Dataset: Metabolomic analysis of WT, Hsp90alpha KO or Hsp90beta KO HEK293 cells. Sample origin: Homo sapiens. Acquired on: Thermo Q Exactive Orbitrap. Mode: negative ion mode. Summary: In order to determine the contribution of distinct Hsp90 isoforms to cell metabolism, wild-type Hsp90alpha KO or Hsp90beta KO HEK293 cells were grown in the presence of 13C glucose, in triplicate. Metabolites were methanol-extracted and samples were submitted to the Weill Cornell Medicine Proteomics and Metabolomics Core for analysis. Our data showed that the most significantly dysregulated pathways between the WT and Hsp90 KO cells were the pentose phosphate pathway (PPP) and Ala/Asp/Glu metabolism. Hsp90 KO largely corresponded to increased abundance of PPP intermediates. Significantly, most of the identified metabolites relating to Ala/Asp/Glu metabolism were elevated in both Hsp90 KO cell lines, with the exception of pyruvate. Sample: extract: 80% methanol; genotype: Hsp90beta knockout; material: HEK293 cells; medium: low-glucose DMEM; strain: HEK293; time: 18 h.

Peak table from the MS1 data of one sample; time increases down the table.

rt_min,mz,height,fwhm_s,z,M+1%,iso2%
1.81,445.354,4.9e4,16,-,-,-
1.81,840.593,4.0e4,12,1,49,-
1.81,764.535,3.8e4,10,-,-,-
1.83,818.606,1.9e5,13,1,57,15
1.83,325.184,1.3e5,18,1,20,-
1.83,885.568,5.6e4,17,1,59,-
1.83,85.156,4.5e4,10,-,-,-
1.83,80.373,4.4e4,5,-,-,-
1.83,722.522,3.7e4,16,-,-,-
1.83,794.559,3.6e4,12,-,-,-
1.85,375.275,1.5e5,13,1,22,-
1.85,367.212,1.3e5,16,1,26,-
1.85,309.174,8.1e4,15,-,-,-
1.85,788.559,7.8e4,17,-,-,-
1.85,313.079,7.2e4,17,-,-,-
1.85,339.200,6.5e4,16,-,-,-
1.85,683.592,6.0e4,20,1,46,-
1.85,449.174,5.5e4,18,-,-,-
1.85,742.549,4.9e4,12,-,-,-
1.85,353.200,4.3e4,17,-,-,-
1.85,311.296,3.5e4,18,-,-,-
1.87,311.169,2.1e5,15,1,21,-
1.87,239.060,2.1e5,18,-,-,-
1.87,327.233,1.2e5,13,1,26,-
1.87,761.595,7.8e4,15,1,46,-
1.87,279.164,7.0e4,15,-,-,-
1.87,329.248,4.5e4,15,-,-,-
1.87,343.285,4.4e4,23,-,-,-
1.87,421.155,4.1e4,21,-,-,-
1.87,273.127,4.0e4,7,-,-,-
1.87,365.267,3.9e4,16,-,-,-
1.87,750.556,3.6e4,17,-,-,-
1.89,445.200,1.3e5,16,1,23,-
1.89,297.153,8.9e4,12,-,-,-
1.89,445.187,8.2e4,16,1,37,-
1.89,388.253,3.8e4,8,-,-,-
1.89,119.039,3.5e4,33,-,-,-
1.89,280.236,3.4e4,10,-,-,-
1.91,235.134,1.1e5,16,-,-,-
1.91,251.129,6.6e4,15,-,-,-
1.91,323.107,3.5e4,10,-,-,-
1.93,319.241,7.3e4,16,-,-,-
1.93,329.270,5.4e4,22,-,-,-
1.93,305.249,5.3e4,16,-,-,-
1.93,223.028,4.6e4,21,-,-,-
1.95,303.233,2.6e5,15,1,24,-
1.95,279.233,1.8e5,16,-,-,-
1.95,337.236,1.0e5,14,-,-,-
1.95,267.233,1.0e5,15,-,-,-
1.95,294.982,4.9e4,11,-,-,-
1.95,70.818,4.6e4,15,-,-,-
1.95,231.164,3.9e4,10,-,-,-
1.95,276.992,3.5e4,10,-,-,-
1.95,277.145,3.4e4,20,-,-,-
1.97,297.243,2.0e5,15,1,24,-
1.97,269.249,1.6e5,18,1,18,-
1.97,315.254,1.5e5,17,1,21,-
1.97,291.209,9.1e4,15,-,-,-
1.97,244.985,6.9e4,15,-,-,-
1.97,251.202,6.5e4,14,-,-,-
1.97,309.153,5.1e4,10,-,-,-
1.97,251.096,4.6e4,9,-,-,-
1.97,447.134,4.3e4,14,-,-,-
1.97,107.996,3.4e4,12,-,-,-
1.97,128.045,3.3e4,92,-,-,-
1.97,351.221,3.3e4,9,-,-,-
1.99,301.238,9.3e4,16,-,-,-
1.99,239.129,6.4e4,16,-,-,-
1.99,225.062,6.3e4,22,-,-,-
1.99,115.754,3.6e4,11,-,-,-
1.99,249.186,3.4e4,10,-,-,-
2.02,241.217,2.2e5,20,1,18,-
2.02,239.201,9.6e4,12,-,-,-
2.04,269.212,3.3e5,14,1,19,-
2.04,236.129,1.2e5,14,-,-,-
2.04,165.041,1.2e5,22,-,-,-
2.04,305.118,3.8e4,13,-,-,-
2.04,128.039,3.6e4,62,-,-,-
2.06,98.025,4.1e5,236,-,-,-
2.06,299.202,7.1e4,15,-,-,-
2.06,130.060,5.3e4,10,-,-,-
2.08,277.181,1.6e5,15,-,-,-
2.08,213.186,1.6e5,23,1,21,-
2.08,225.186,1.2e5,14,-,-,-
2.08,277.166,1.0e5,11,-,-,-
2.08,299.259,4.4e4,14,-,-,-
2.12,293.176,1.8e5,11,1,19,-
2.12,226.995,3.6e4,10,-,-,-
2.12,119.039,3.4e4,26,-,-,-
2.12,197.155,3.4e4,22,-,-,-
2.14,229.144,2.0e5,13,1,11,-
2.14,271.228,1.1e5,15,-,-,-
2.14,200.174,6.7e4,21,-,-,-
2.14,128.040,3.5e4,74,-,-,-
2.16,193.090,1.6e5,10,-,-,-
2.16,195.139,3.9e4,13,-,-,-
2.18,185.155,1.9e5,22,1,13,-
2.18,119.030,3.6e4,27,-,-,-
2.21,155.002,2.3e5,20,-,-,-
2.21,199.076,1.2e5,17,1,19,-
2.21,194.989,5.1e4,36,-,-,-
2.21,130.061,4.2e4,36,-,-,-
2.21,179.071,3.5e4,36,-,-,-
2.23,363.203,6.2e4,13,-,-,-
2.23,289.166,5.5e4,13,-,-,-
2.29,172.142,4.2e4,29,-,-,-
2.31,162.982,4.8e4,22,-,-,-
2.31,319.176,4.6e4,12,-,-,-
2.34,349.187,7.4e4,16,-,-,-
2.42,132.921,5.0e4,176,-,-,-
2.45,305.161,1.2e5,16,1,15,-
2.47,155.108,4.1e4,49,-,-,-
2.49,144.045,3.7e4,25,-,-,-
2.51,155.002,1.9e5,9,-,-,-
2.54,158.910,7.0e4,12,-,-,-
2.58,210.842,4.6e4,117,-,-,-
2.62,150.002,2.8e5,32,1,7,-
2.62,261.134,4.7e4,19,-,-,-
2.62,202.091,4.0e4,17,-,-,-
2.67,291.145,7.9e4,16,-,-,-
2.69,208.845,3.7e4,134,-,-,-
2.71,94.925,1.6e5,210,-,-,-
2.71,152.884,8.3e4,162,-,-,-
2.74,155.002,2.0e5,20,-,-,-
2.76,221.118,1.3e5,15,-,-,-
2.76,150.887,8.3e4,161,-,-,-
2.76,144.111,7.0e4,39,-,-,-
2.76,239.033,5.7e4,13,-,-,-
2.82,247.119,1.3e5,12,1,11,-
2.82,211.134,6.9e4,16,-,-,-
2.82,301.107,6.0e4,11,-,-,-
2.85,242.176,9.4e4,8,-,-,-
2.85,235.120,7.8e4,13,-,-,-
2.85,265.131,4.1e4,13,-,-,-
2.85,201.150,3.7e4,9,-,-,-
2.85,243.171,3.7e4,8,-,-,-
2.87,241.073,3.3e5,32,-,-,-
2.87,188.075,4.1e4,7,-,-,-
2.89,198.892,5.4e4,165,-,-,-
2.91,156.965,8.2e4,215,-,-,-
2.91,180.926,4.1e4,207,-,-,-
2.91,188.039,3.8e4,19,-,-,-
2.94,242.076,3.3e4,19,-,-,-
3.05,200.889,3.5e4,167,-,-,-
3.07,119.030,4.0e4,32,-,-,-
3.09,172.991,7.1e4,17,-,-,-
3.09,334.056,4.4e4,25,-,-,-
3.14,356.103,2.9e5,47,1,17,10
3.16,332.059,1.2e5,44,-,-,-
3.16,296.082,7.9e4,44,-,-,-
3.16,119.039,3.8e4,29,-,-,-
3.18,165.979,7.3e4,19,-,-,-
3.18,361.120,6.7e4,47,1,26,-
3.20,92.928,2.5e5,202,-,-,-
3.20,129.050,4.7e4,15,-,-,-
3.22,129.051,7.4e4,12,-,-,-
3.27,129.060,5.4e4,29,-,-,-
3.27,74.962,4.8e4,226,-,-,-
3.31,211.059,1.3e5,40,-,-,-
3.31,169.048,8.4e4,41,-,-,-
3.31,233.041,5.7e4,49,-,-,-
3.34,155.002,1.9e5,47,-,-,-
3.36,293.055,3.2e5,29,-,-,-
3.36,317.099,2.0e5,34,-,-,-
3.36,295.052,9.5e4,28,-,-,-
3.36,320.073,5.2e4,28,-,-,-
3.40,187.014,9.7e4,53,-,-,-
3.40,257.078,5.1e4,24,-,-,-
3.42,318.102,3.3e4,24,-,-,-
3.45,294.058,3.7e4,20,-,-,-
3.47,250.835,4.0e4,141,-,-,-
3.49,125.036,2.5e5,37,-,-,-
3.49,177.906,3.7e4,155,-,-,-
3.53,165.078,1.3e5,32,-,-,-
3.53,149.061,3.8e4,73,-,-,-
3.67,268.801,4.0e4,129,-,-,-
3.78,173.118,7.1e4,62,-,-,-
3.80,202.108,1.6e5,38,-,-,-
3.80,236.093,6.4e4,33,-,-,-
3.84,204.043,3.3e5,20,1,9,34
3.84,226.025,3.9e4,20,-,-,-
3.84,119.039,3.7e4,92,-,-,-
3.86,119.947,2.6e5,206,-,-,-
3.86,150.056,2.1e5,22,-,-,-
3.89,205.118,3.3e4,37,-,-,-
3.91,121.944,5.8e4,198,-,-,-
3.91,250.070,5.0e4,20,-,-,-
4.04,165.056,3.6e4,58,-,-,-
4.15,197.043,5.4e4,24,-,-,-
4.15,172.098,5.3e4,78,-,-,-
4.17,244.155,3.9e4,40,-,-,-
4.17,172.999,3.5e4,20,-,-,-
4.21,166.051,2.4e5,21,1,9,-
4.24,101.061,2.7e5,59,-,-,-
4.24,138.056,6.8e4,61,-,-,-
4.24,353.049,6.0e4,25,-,-,-
4.26,200.166,5.3e4,36,-,-,-
4.28,304.177,5.4e4,41,-,-,-
4.46,281.089,7.1e4,23,-,-,-
4.52,192.067,7.5e4,36,-,-,-
4.66,220.065,6.0e4,28,-,-,-
4.66,211.059,3.3e4,17,-,-,-
4.72,241.119,4.7e4,24,-,-,-
4.81,169.048,4.5e4,25,-,-,-
4.85,188.093,1.4e5,22,-,-,-
4.85,290.161,6.9e4,25,-,-,-
4.85,230.140,4.8e4,20,-,-,-
4.87,158.119,7.4e4,25,-,-,-
4.87,249.063,4.4e4,25,-,-,-
4.87,246.171,3.3e4,26,-,-,-
4.90,87.045,2.0e5,30,-,-,-
4.90,248.013,1.2e5,22,-,-,-
4.90,186.150,6.7e4,22,-,-,-
4.94,176.039,1.0e5,21,-,-,-
4.94,275.032,5.7e4,21,-,-,-
4.94,250.010,4.3e4,24,-,-,-
4.96,119.039,3.7e4,71,-,-,-
4.98,178.051,1.6e5,21,-,-,-
4.98,212.036,4.5e4,21,-,-,-
5.01,134.895,9.0e4,5,-,-,-
5.01,272.057,5.8e4,22,-,-,-
5.05,155.002,2.0e5,82,-,-,-
5.07,119.039,3.8e4,30,-,-,-
5.18,146.966,2.2e5,186,-,-,-
5.23,222.937,6.8e4,200,-,-,-
5.25,150.948,3.7e4,194,-,-,-
5.34,257.078,2.4e5,21,1,14,-
5.34,293.055,4.9e4,20,-,-,-
5.36,119.039,3.3e4,37,-,-,-
5.40,113.049,3.4e4,21,-,-,-
5.45,329.099,4.2e4,23,-,-,-
5.47,305.055,6.6e4,19,-,-,-
5.49,146.028,9.5e4,18,-,-,-
5.51,119.030,3.7e4,73,-,-,-
5.53,117.056,3.1e5,28,-,-,-
5.53,227.087,8.9e4,17,-,-,-
5.60,265.094,1.6e5,20,1,13,-
5.62,130.988,5.6e4,24,-,-,-
5.62,310.059,3.9e4,28,-,-,-
5.66,147.066,8.6e4,18,-,-,-
5.66,360.128,4.1e4,19,-,-,-
5.68,232.155,1.6e5,19,-,-,-
5.68,252.101,5.6e4,19,-,-,-
5.68,142.996,5.3e4,28,-,-,-
5.68,336.083,3.9e4,19,-,-,-
5.68,173.138,3.5e4,19,-,-,-
5.70,216.124,2.2e5,20,1,12,-
5.70,202.108,2.1e5,18,-,-,-
5.70,209.059,9.0e4,19,-,-,-
5.70,134.074,8.4e4,23,-,-,-
5.70,284.111,3.4e4,20,-,-,-
5.70,262.129,3.3e4,18,-,-,-
5.72,158.119,3.6e5,19,1,11,-
5.72,276.145,3.2e5,19,1,12,-
5.72,155.032,2.2e5,21,-,-,-
5.72,358.148,1.9e5,24,1,19,-
5.72,334.104,8.4e4,25,-,-,-
5.72,344.132,3.9e4,20,-,-,-
5.72,493.277,3.4e4,13,-,-,-
5.74,172.134,3.0e5,20,-,-,-
5.74,144.103,8.1e4,25,-,-,-
5.74,206.049,5.1e4,19,-,-,-
5.74,243.062,4.1e4,16,-,-,-
5.74,298.127,4.0e4,21,-,-,-
5.78,180.034,3.8e4,11,-,-,-
5.83,127.001,3.3e5,256,-,-,-
5.83,187.109,5.4e4,19,-,-,-
5.83,135.012,4.4e4,15,-,-,-
5.87,195.087,1.7e5,14,1,8,-
5.89,151.061,1.8e5,22,-,-,-
5.91,308.074,1.6e5,17,1,10,-
5.91,327.081,1.3e5,15,-,-,-
5.91,291.083,7.1e4,15,-,-,-
5.93,409.084,5.6e4,17,-,-,-
5.98,385.040,3.3e4,18,-,-,-
6.00,227.087,1.1e5,17,-,-,-
6.04,194.956,5.0e4,41,-,-,-
6.04,219.977,3.7e4,50,-,-,-
6.06,167.066,4.9e4,19,-,-,-
6.06,217.119,4.3e4,16,-,-,-
6.08,119.038,1.0e5,7,-,-,-
6.08,119.031,3.4e4,13,-,-,-
6.11,222.937,7.3e4,36,-,-,-
6.11,340.987,3.5e4,30,-,-,-
6.13,134.895,6.2e4,27,-,-,-
6.13,286.974,3.8e4,30,-,-,-
6.15,116.973,3.6e5,256,-,-,-
6.15,118.970,1.2e5,164,-,-,-
6.15,204.971,9.5e4,39,-,-,-
6.15,256.996,7.5e4,32,-,-,-
6.17,99.006,2.3e5,184,-,-,-
6.17,365.031,7.0e4,26,-,-,-
6.17,280.978,4.6e4,31,-,-,-
6.19,299.006,2.6e5,34,1,9,-
6.19,283.029,1.5e5,36,-,-,-
6.19,246.981,1.3e5,35,-,-,-
6.19,176.072,5.3e4,18,-,-,-
6.19,328.984,4.5e4,27,-,-,-
6.19,284.990,4.3e4,42,-,-,-
6.19,463.012,3.7e4,25,-,-,-
6.19,345.015,3.3e4,30,-,-,-
6.21,143.991,1.0e5,49,-,-,-
6.21,381.009,1.0e5,30,-,-,-
6.21,274.962,8.3e4,36,-,-,-
6.21,176.981,7.5e4,117,-,-,-
6.21,132.982,7.0e4,46,-,-,-
6.21,338.999,5.4e4,26,-,-,-
6.24,181.009,2.5e5,52,-,-,-
6.24,468.198,7.5e4,18,1,31,-
6.24,263.012,7.2e4,34,-,-,-
6.24,356.965,6.3e4,25,-,-,-
6.24,258.984,4.1e4,36,-,-,-
6.24,178.978,3.9e4,225,-,-,-
6.24,226.083,3.5e4,19,-,-,-
6.30,119.030,3.9e4,21,-,-,-
6.32,187.010,6.3e4,80,-,-,-
6.32,198.976,4.7e4,56,-,-,-
6.34,155.002,1.9e5,52,-,-,-
6.34,146.966,1.7e5,40,-,-,-
6.34,187.109,8.8e4,14,-,-,-
6.36,162.023,4.1e5,14,1,9,19
6.36,147.045,2.4e5,5,-,-,-
6.36,277.047,4.5e4,11,-,-,-
6.36,119.040,3.4e4,19,-,-,-
6.36,470.089,3.3e4,18,-,-,-
6.39,259.113,7.7e4,14,-,-,-
6.39,143.021,4.6e4,140,-,-,-
6.39,117.066,4.4e4,17,-,-,-
6.39,119.031,4.4e4,38,-,-,-
6.39,253.002,3.6e4,15,-,-,-
6.41,164.063,1.5e5,12,-,-,-
6.41,404.064,1.4e5,17,1,19,-
6.41,388.086,8.5e4,19,-,-,-
6.41,253.093,6.6e4,18,-,-,-
6.41,240.495,3.6e4,10,-,-,-
6.41,186.756,3.3e4,7,-,-,-
6.43,486.066,4.4e4,17,-,-,-
6.45,222.030,3.0e5,17,1,11,30
6.45,155.002,2.0e5,5,-,-,-
6.45,286.067,1.1e5,14,-,-,-
6.45,232.059,9.5e4,15,-,-,-
6.45,262.049,7.2e4,16,-,-,-
6.45,368.070,4.6e4,15,-,-,-
6.47,322.061,3.2e5,16,1,13,-
6.47,204.064,3.0e5,14,1,8,-
6.47,306.083,1.6e5,17,1,24,-
6.47,248.054,1.5e5,16,-,-,-
6.47,165.069,1.4e5,14,-,-,-
6.47,179.035,1.2e5,25,-,-,-
6.47,298.016,8.2e4,16,-,-,-
6.47,433.136,7.0e4,10,-,-,-
6.47,410.081,4.4e4,15,-,-,-
6.47,352.039,4.2e4,17,-,-,-
6.47,190.054,3.9e4,14,-,-,-
6.47,227.080,3.7e4,14,-,-,-
6.47,591.127,3.7e4,12,-,-,-
6.49,351.132,2.4e5,11,1,25,-
6.49,328.078,2.1e5,15,1,13,-
6.49,509.121,7.8e4,12,-,-,-
6.49,280.050,7.5e4,15,-,-,-
6.49,304.033,7.0e4,15,-,-,-
6.49,411.141,6.5e4,12,1,32,-
6.49,427.118,6.2e4,12,1,38,-
6.49,344.026,3.6e4,11,-,-,-
6.49,493.143,3.5e4,10,-,-,-
6.51,155.002,2.2e5,5,-,-,-
6.51,249.049,1.0e5,20,-,-,-
6.51,380.019,5.4e4,20,-,-,-
6.51,200.048,3.9e4,11,-,-,-
6.53,129.019,2.3e5,251,-,-,-
6.53,252.088,7.9e4,12,-,-,-
6.53,282.039,3.7e4,16,-,-,-
6.55,154.062,4.7e4,23,-,-,-
6.55,213.346,4.4e4,5,-,-,-
6.55,434.214,4.3e4,12,-,-,-
6.57,201.088,1.4e5,15,-,-,-
6.61,155.002,2.2e5,6,-,-,-
6.61,105.664,5.5e4,5,-,-,-
6.61,130.061,4.9e4,55,-,-,-
6.61,475.137,3.6e4,9,-,-,-
6.63,317.148,1.2e5,13,-,-,-
6.63,169.012,1.1e5,12,-,-,-
6.63,119.040,4.6e4,6,-,-,-
6.63,187.061,4.5e4,17,-,-,-
6.65,130.082,4.1e5,11,-,-,-
6.65,130.081,1.8e5,13,-,-,-
6.65,262.129,7.2e4,16,-,-,-
6.65,244.998,4.0e4,9,-,-,-
6.65,399.151,3.6e4,11,-,-,-
6.67,158.118,2.0e5,16,-,-,-
6.67,146.028,6.7e4,15,-,-,-
6.67,176.039,3.9e4,20,-,-,-
6.67,393.134,3.8e4,11,-,-,-
6.67,80.975,3.7e4,83,-,-,-
6.69,130.051,1.6e5,11,-,-,-
6.69,202.108,1.1e5,16,-,-,-
6.69,130.048,1.1e5,12,-,-,-
6.69,110.976,7.8e4,11,-,-,-
6.69,190.043,7.6e4,11,-,-,-
6.69,359.150,6.5e4,12,-,-,-
